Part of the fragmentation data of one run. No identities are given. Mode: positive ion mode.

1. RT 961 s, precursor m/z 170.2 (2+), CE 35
m/z	интенсивность %
58.0	25
59.0	39
60.0	12
140.7	5
210.2	2
238.2	100
239.3	36
252.2	35
253.3	14
266.4	3
280.2	11
281.2	6
282.2	3

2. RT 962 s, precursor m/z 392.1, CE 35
m/z	интенсивность %
126.1	4
144.1	100
145.1	5
306.2	34
307.2	16
348.1	11
349.2	7
374.1	6
375.2	5

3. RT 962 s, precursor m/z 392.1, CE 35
m/z	интенсивность %
126.0	5
144.0	100
145.1	9
306.2	23
307.2	37
348.3	3
349.2	15
375.1	11

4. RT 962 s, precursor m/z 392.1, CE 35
m/z	интенсивность %
126.0	4
144.0	100
145.1	10
146.1	4
306.1	12
307.1	33
308.1	16
349.2	10
350.1	8
375.2	7
376.2	5

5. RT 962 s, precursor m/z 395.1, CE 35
m/z	интенсивность %
126.0	4
144.0	100
145.1	16
146.0	16
306.2	5
307.2	17
308.1	32
309.2	18
350.2	11
351.2	10
376.1	6
377.1	8

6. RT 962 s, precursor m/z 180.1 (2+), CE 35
m/z	интенсивность %
58.0	42
59.0	57
60.0	28
61.0	2
72.0	3
150.8	6
201.2	16
202.2	10
210.1	5
216.2	86
217.1	25
244.2	6
258.3	6
259.2	3
272.2	2
286.2	100
287.2	33
300.3	51
301.2	53
302.2	20
303.1	2

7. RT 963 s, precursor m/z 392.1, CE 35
m/z	интенсивность %
126.0	6
144.1	100
145.1	4
306.1	36
307.1	19
348.1	9
349.2	8
374.1	6
375.1	4

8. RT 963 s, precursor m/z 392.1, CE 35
m/z	интенсивность %
126.0	4
144.1	100
145.1	6
306.1	27
307.1	30
348.2	6
349.2	14
375.1	9

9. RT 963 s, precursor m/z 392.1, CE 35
m/z	интенсивность %
126.1	5
144.1	100
145.1	10
146.1	4
306.3	18
307.2	31
308.1	13
349.1	12
350.3	8
375.1	7
376.2	5

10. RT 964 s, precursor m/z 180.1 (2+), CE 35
m/z	интенсивность %
58.0	48
59.0	53
60.0	29
72.1	3
120.2	2
150.8	4
201.3	14
202.2	9
210.1	3
216.2	85
217.2	26
218.3	3
244.3	5
245.2	3
286.2	100
287.3	41
288.2	5
289.2	3
300.2	50
301.2	59
302.2	15
303.4	3

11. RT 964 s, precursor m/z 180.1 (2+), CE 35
m/z	интенсивность %
58.0	60
59.0	71
60.0	31
61.1	4
72.1	3
150.8	9
201.2	13
202.2	11
210.2	5
216.2	84
217.2	41
218.3	14
244.2	8
245.2	3
259.0	3
286.2	100
287.2	54
288.3	24
300.3	45
301.3	59
302.2	38
303.3	10

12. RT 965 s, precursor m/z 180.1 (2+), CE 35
m/z	интенсивность %
58.0	69
59.1	79
60.0	38
61.1	5
150.7	5
201.2	15
202.2	22
203.2	8
216.2	92
217.2	31
218.2	18
244.3	5
245.3	3
286.2	100
287.2	51
288.3	36
289.3	14
300.3	56
301.3	42
302.2	21
303.2	22
304.4	6

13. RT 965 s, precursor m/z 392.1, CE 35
m/z	интенсивность %
126.1	5
144.1	100
306.1	52
348.1	17
374.2	10

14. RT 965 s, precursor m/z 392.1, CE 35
m/z	интенсивность %
126.0	4
144.1	100
145.1	5
306.2	29
307.1	31
348.1	6
349.2	15
374.1	3
375.2	9

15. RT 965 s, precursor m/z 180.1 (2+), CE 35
m/z	интенсивность %
58.0	52
59.0	75
60.0	30
61.1	3
72.1	3
129.9	3
150.6	8
201.1	18
202.1	10
203.2	4
210.3	6
216.2	92
217.1	40
218.2	19
244.2	7
286.2	100
287.2	58
288.2	20
300.2	51
301.2	59
302.3	30
303.3	10

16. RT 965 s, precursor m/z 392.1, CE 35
m/z	интенсивность %
126.1	4
144.1	100
145.0	10
146.0	4
306.2	13
307.1	31
308.1	13
349.1	12
350.2	8
375.1	7
376.2	6

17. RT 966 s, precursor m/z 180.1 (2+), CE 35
m/z	интенсивность %
58.0	58
59.0	66
60.1	32
61.1	5
151.1	7
201.2	13
202.2	13
216.1	75
217.2	40
218.1	24
219.4	5
244.2	9
245.1	8
286.2	100
287.2	53
288.2	37
289.2	15
300.3	49
301.3	58
302.2	25
303.4	12
304.4	6

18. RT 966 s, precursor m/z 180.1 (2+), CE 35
m/z	интенсивность %
58.0	55
59.0	72
60.1	37
61.1	3
72.2	4
151.0	9
201.1	17
202.3	10
203.4	5
216.2	93
217.2	38
218.2	13
244.2	11
245.1	6
286.2	100
287.2	61
288.3	26
290.3	2
300.3	51
301.2	60
302.3	47
303.3	9

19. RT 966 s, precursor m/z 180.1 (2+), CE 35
m/z	интенсивность %
58.0	57
59.0	79
60.0	41
61.1	8
151.4	14
201.2	7
202.2	19
203.2	10
216.2	47
217.2	75
218.2	32
219.3	9
246.2	6
286.2	26
287.2	100
288.3	51
289.4	20
300.3	12
301.2	64
302.2	58
303.2	29
304.3	11

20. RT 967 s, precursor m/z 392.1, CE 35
m/z	интенсивность %
126.0	5
144.0	100
306.1	50
348.1	17
374.1	11

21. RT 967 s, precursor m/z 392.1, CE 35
m/z	интенсивность %
126.1	4
144.0	100
145.1	5
306.1	31
307.2	26
348.2	8
349.1	13
374.1	4
375.2	8

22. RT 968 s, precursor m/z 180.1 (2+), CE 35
m/z	интенсивность %
58.0	64
59.0	80
60.0	40
151.3	5
201.4	17
202.3	9
210.2	7
216.2	84
217.2	36
218.2	19
219.3	6
244.1	7
245.3	9
286.3	100
287.3	59
288.3	24
289.4	13
300.2	37
301.2	48
302.3	36
303.3	11
304.3	6

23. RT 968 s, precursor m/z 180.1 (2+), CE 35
m/z	интенсивность %
58.1	56
59.0	63
60.1	31
72.1	3
125.9	3
142.1	3
150.8	3
201.2	18
202.2	6
210.3	5
216.2	84
217.2	28
218.2	10
219.2	4
244.2	5
286.2	100
287.2	50
288.3	31
300.3	39
301.3	55
302.3	30
303.2	5

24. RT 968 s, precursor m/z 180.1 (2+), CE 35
m/z	интенсивность %
58.0	48
59.1	67
60.1	40
61.2	10
151.4	4
201.1	6
202.1	14
203.2	4
216.2	46
217.2	53
218.3	23
219.3	7
245.2	6
286.2	17
287.3	100
288.3	37
289.3	27
300.3	6
301.2	38
302.3	47
303.2	22
304.1	7

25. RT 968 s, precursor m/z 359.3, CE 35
m/z	интенсивность %
244.2	38
272.3	11
300.2	100

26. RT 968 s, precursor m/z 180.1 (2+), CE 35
m/z	интенсивность %
58.0	42
59.0	65
60.0	42
61.1	10
202.3	8
203.3	11
204.2	5
216.2	16
217.2	42
218.2	46
219.2	22
220.3	8
246.3	5
287.1	34
288.2	100
289.3	41
290.3	15
301.4	19
302.3	39
303.1	54
304.3	31
305.2	5

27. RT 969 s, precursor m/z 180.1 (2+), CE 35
m/z	интенсивность %
58.1	55
59.0	71
60.0	29
61.1	6
120.1	3
201.2	13
202.2	14
203.2	3
216.3	75
217.2	25
218.2	14
219.1	7
244.3	5
286.2	100
287.2	43
288.2	31
289.4	9
300.3	35
301.2	50
302.3	20
303.3	17
304.4	3

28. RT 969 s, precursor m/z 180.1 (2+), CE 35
m/z	интенсивность %
58.0	55
59.0	72
60.1	31
61.0	3
129.8	5
150.9	7
201.2	15
202.2	12
203.2	3
204.1	3
210.2	5
216.1	86
217.2	35
218.1	18
244.1	5
286.3	100
287.3	50
288.2	18
300.2	58
301.2	62
302.3	26
303.3	13

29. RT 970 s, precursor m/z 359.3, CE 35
m/z	интенсивность %
244.2	36
272.2	12
300.2	100

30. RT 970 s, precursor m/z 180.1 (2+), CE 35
m/z	интенсивность %
58.1	41
59.0	58
60.0	37
61.1	6
151.4	5
201.2	7
202.2	14
203.2	6
216.2	31
217.2	62
218.2	26
219.3	9
245.2	4
286.2	24
287.2	100
288.2	52
289.3	23
300.5	10
301.3	42
302.2	49
303.2	35
304.3	12

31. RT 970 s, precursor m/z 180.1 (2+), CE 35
m/z	интенсивность %
58.0	64
59.0	90
60.0	62
61.1	15
201.2	7
202.2	16
203.2	13
204.3	8
216.2	20
217.2	55
218.2	59
219.2	26
220.3	10
287.2	36
288.2	100
289.2	59
290.3	24
301.3	18
302.3	65
303.3	71
304.3	35
305.3	10

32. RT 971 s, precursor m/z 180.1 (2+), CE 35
m/z	интенсивность %
58.0	57
59.0	69
60.1	38
61.2	6
150.9	7
201.1	12
202.2	12
203.3	5
216.2	64
217.2	35
218.2	15
219.3	4
244.0	6
286.2	100
287.2	51
288.3	30
289.3	9
300.3	40
301.2	41
302.2	28
303.4	18
304.4	9

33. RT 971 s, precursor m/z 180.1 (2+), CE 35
m/z	интенсивность %
58.0	50
59.1	69
60.1	24
61.1	3
72.0	3
120.1	3
150.9	6
201.2	10
202.2	8
203.3	5
210.2	5
216.2	84
217.2	28
218.2	11
244.1	3
286.2	100
287.2	43
288.2	18
300.3	35
301.2	38
302.2	32
303.3	6

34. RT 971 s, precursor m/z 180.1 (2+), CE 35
m/z	интенсивность %
58.0	46
59.1	77
60.1	34
61.0	10
151.4	6
201.2	7
202.2	15
203.1	9
216.2	41
217.2	59
218.2	26
219.2	12
245.2	5
286.2	27
287.2	100
288.3	55
289.2	22
300.3	7
301.3	47
302.2	50
303.2	36
304.4	11

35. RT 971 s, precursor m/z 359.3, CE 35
m/z	интенсивность %
244.2	41
272.2	12
300.2	100

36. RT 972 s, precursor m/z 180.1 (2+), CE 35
m/z	интенсивность %
58.0	52
59.0	96
60.0	44
61.1	12
151.9	10
202.3	7
203.3	15
216.2	18
217.2	48
218.2	60
219.1	31
220.2	10
246.2	7
287.3	39
288.3	100
289.3	56
290.3	23
301.4	20
302.2	63
303.2	78
304.2	32
305.1	11

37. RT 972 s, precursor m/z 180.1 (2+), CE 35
m/z	интенсивность %
58.0	66
59.0	76
60.1	40
72.1	6
150.9	6
201.2	12
202.3	17
203.1	7
210.2	5
216.2	92
217.2	43
218.2	12
219.1	7
244.3	5
286.2	100
287.3	62
288.3	33
289.3	17
300.2	42
301.2	47
302.2	33
303.2	22

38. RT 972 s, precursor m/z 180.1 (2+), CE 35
m/z	интенсивность %
58.0	59
59.1	64
60.1	38
61.1	4
72.1	2
150.8	7
201.2	14
202.3	12
203.2	3
210.2	4
216.2	86
217.3	29
218.3	10
244.2	6
245.2	4
286.2	100
287.2	54
288.2	25
300.2	41
301.2	57
302.3	37
303.2	11

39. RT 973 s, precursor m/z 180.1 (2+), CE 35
m/z	интенсивность %
58.0	43
59.0	68
60.1	39
61.1	9
152.0	6
201.2	7
202.3	13
203.2	9
216.2	42
217.2	64
218.2	25
219.2	7
285.6	4
286.2	20
287.2	100
288.3	49
289.2	21
300.3	7
301.2	45
302.2	53
303.2	34
304.2	7

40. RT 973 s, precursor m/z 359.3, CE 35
m/z	интенсивность %
244.2	35
272.2	11
300.2	100

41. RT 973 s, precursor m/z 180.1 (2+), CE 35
m/z	интенсивность %
58.0	44
59.1	68
60.0	46
61.1	11
151.6	5
201.2	5
202.3	9
203.3	12
216.2	18
217.3	47
218.2	50
219.2	20
246.3	4
287.2	37
288.3	100
289.2	45
290.2	19
301.3	18
302.3	49
303.3	48
304.3	31
305.3	11

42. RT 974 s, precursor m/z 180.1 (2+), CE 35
m/z	интенсивность %
58.0	54
59.0	74
60.0	37
72.0	4
120.2	4
201.2	18
202.2	10
203.3	5
216.1	73
217.3	34
218.3	20
219.3	6
244.2	7
286.2	100
287.3	54
288.3	32
289.2	13
300.3	41
301.2	49
302.2	35
303.2	19
304.3	8

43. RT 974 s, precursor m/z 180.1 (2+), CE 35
m/z	интенсивность %
58.0	51
59.0	65
60.0	33
72.1	3
120.2	3
150.8	4
201.1	11
202.2	8
203.2	4
210.2	3
216.2	74
217.2	28
218.3	8
244.3	7
286.2	100
287.2	48
288.2	21
289.3	3
300.3	44
301.2	43
302.2	34
303.3	8

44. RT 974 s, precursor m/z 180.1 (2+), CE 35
m/z	интенсивность %
58.0	53
59.0	78
60.0	52
61.0	8
151.3	10
201.3	6
202.3	12
203.2	10
216.2	48
217.1	62
218.2	28
219.3	8
245.3	7
286.2	22
287.3	100
288.2	49
289.3	27
300.5	11
301.3	54
302.3	59
303.3	34
304.2	11

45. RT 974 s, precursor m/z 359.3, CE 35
m/z	интенсивность %
244.2	37
272.3	13
300.2	100

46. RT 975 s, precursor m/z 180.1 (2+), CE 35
m/z	интенсивность %
58.1	48
59.0	74
60.0	47
61.1	8
151.7	7
202.2	10
203.2	16
204.3	8
216.3	16
217.2	49
218.2	58
219.2	19
220.1	6
287.2	39
288.2	100
289.2	53
290.3	20
301.3	14
302.2	56
303.2	59
304.3	26
305.3	12

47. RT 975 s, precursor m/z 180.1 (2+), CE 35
m/z	интенсивность %
58.0	62
59.0	80
60.1	34
72.1	5
201.2	21
202.2	19
203.2	7
210.2	5
216.2	90
217.2	35
218.2	15
219.3	7
245.3	6
286.2	100
287.2	57
288.2	34
289.3	13
300.3	53
301.2	54
302.2	32
303.3	18
304.3	5

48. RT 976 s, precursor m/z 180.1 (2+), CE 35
m/z	интенсивность %
58.1	48
59.0	53
60.1	32
61.1	5
72.0	4
120.2	3
150.9	6
201.1	14
202.3	12
203.2	3
210.3	5
216.2	69
217.2	28
218.2	11
244.2	3
286.2	100
287.3	41
288.2	23
300.2	34
301.2	51
302.3	28
303.4	8

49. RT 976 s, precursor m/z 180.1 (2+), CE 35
m/z	интенсивность %
58.0	43
59.0	63
60.1	39
61.1	8
151.3	5
201.2	8
202.2	11
203.2	7
216.2	36
217.2	66
218.2	25
219.2	10
245.3	4
286.3	26
287.2	100
288.2	48
289.2	22
300.4	7
301.3	45
302.2	49
303.2	33
304.2	7

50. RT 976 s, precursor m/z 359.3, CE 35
m/z	интенсивность %
244.2	39
272.2	11
300.2	100

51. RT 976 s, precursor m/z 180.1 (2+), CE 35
m/z	интенсивность %
58.0	54
59.0	84
60.1	52
61.1	12
151.8	7
202.3	13
203.2	19
204.2	6
216.1	22
217.3	61
218.2	55
219.2	24
220.3	8
287.2	51
288.2	100
289.2	62
290.2	24
301.2	22
302.2	67
303.2	66
304.3	42
305.3	10

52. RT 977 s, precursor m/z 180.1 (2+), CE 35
m/z	интенсивность %
58.1	64
59.0	72
60.0	35
150.8	7
201.2	14
202.2	11
203.2	5
210.2	4
216.2	82
217.3	42
218.2	20
219.1	7
244.5	10
286.2	100
287.2	56
288.2	29
289.4	16
300.3	48
301.2	53
302.2	41
303.2	12
304.4	7

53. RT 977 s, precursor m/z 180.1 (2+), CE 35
m/z	интенсивность %
58.0	54
59.1	61
60.1	32
61.1	2
151.3	4
201.2	17
202.2	12
203.2	3
210.3	4
211.2	2
216.2	99
217.2	40
218.2	12
244.2	8
245.2	4
286.3	100
287.2	46
288.3	30
300.3	47
301.3	49
302.3	38
303.2	11

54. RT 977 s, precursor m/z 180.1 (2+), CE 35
m/z	интенсивность %
58.1	52
59.1	89
60.0	48
61.2	8
201.2	7
202.2	21
203.3	17
210.2	6
216.3	47
217.2	59
218.3	37
219.2	9
245.3	10
286.2	29
287.2	100
288.4	59
289.3	21
300.4	10
301.5	83
302.3	53
303.3	42
304.4	11

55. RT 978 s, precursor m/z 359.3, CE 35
m/z	интенсивность %
244.2	37
272.2	13
300.2	100

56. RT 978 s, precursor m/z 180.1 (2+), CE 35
m/z	интенсивность %
58.0	42
59.1	67
60.0	50
61.1	13
202.4	9
203.3	10
204.3	5
216.2	16
217.3	57
218.2	51
219.2	21
220.3	7
246.2	5
287.2	38
288.2	100
289.3	58
290.3	19
301.2	10
302.4	54
303.3	51
304.2	34
305.4	6

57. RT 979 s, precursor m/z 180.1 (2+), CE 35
m/z	интенсивность %
58.0	60
59.1	77
60.1	37
61.1	5
142.1	4
150.8	11
201.2	21
202.2	11
203.2	7
216.2	86
217.3	45
218.3	16
244.3	5
286.1	100
287.2	60
288.2	48
289.2	17
300.3	61
301.3	51
302.2	39
303.2	14
304.4	8

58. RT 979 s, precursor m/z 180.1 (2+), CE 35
m/z	интенсивность %
58.0	48
59.0	57
60.0	26
61.1	4
72.0	3
126.0	3
151.2	2
201.2	12
202.1	9
203.2	5
210.2	3
216.2	72
217.2	27
218.3	9
244.3	6
286.2	100
287.2	50
288.2	23
300.3	36
301.2	53
302.3	31
303.3	7

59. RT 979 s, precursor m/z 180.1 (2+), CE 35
m/z	интенсивность %
58.0	52
59.0	68
60.0	42
61.1	6
151.0	4
201.1	6
202.2	11
203.2	7
204.2	5
216.2	37
217.2	62
218.3	26
219.3	6
286.2	22
287.2	100
288.3	46
289.2	26
300.3	8
301.3	49
302.1	63
303.2	26
304.3	9

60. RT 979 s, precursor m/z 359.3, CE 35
m/z	интенсивность %
244.2	39
272.2	12
300.2	100

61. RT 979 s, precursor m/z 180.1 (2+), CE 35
m/z	интенсивность %
58.0	61
59.0	89
60.0	56
61.1	15
201.2	8
202.2	20
203.3	17
204.3	8
216.3	24
217.1	59
218.2	70
219.2	26
220.2	8
287.3	45
288.2	100
289.4	72
290.2	19
301.2	17
302.2	68
303.2	69
304.3	41
305.3	8

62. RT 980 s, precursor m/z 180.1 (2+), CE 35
m/z	интенсивность %
58.1	72
59.0	85
60.1	37
201.1	15
202.2	13
203.2	5
210.2	6
211.2	4
216.2	98
217.2	42
218.2	19
219.3	6
244.2	6
286.2	100
287.2	63
288.2	32
289.3	13
300.2	48
301.2	51
302.2	42
303.2	17
304.3	7

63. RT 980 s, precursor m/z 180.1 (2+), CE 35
m/z	интенсивность %
58.0	50
59.0	63
60.1	38
83.1	3
129.7	3
150.8	6
201.2	12
202.2	12
203.2	3
210.2	3
216.2	95
217.2	28
218.3	9
244.3	6
286.1	100
287.2	60
288.3	24
300.3	58
301.2	54
302.2	25
303.2	8
304.5	3

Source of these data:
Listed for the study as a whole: Physcomitrium patens, blank sample
Instrument: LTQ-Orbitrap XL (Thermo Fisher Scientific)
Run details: treatment: 14C treatment; tissue: gametophore; organism: Physcomitrium patens; strain: Gransden
Study: Physcomitrella patens metabolite analysis using stable isotopes
Accession: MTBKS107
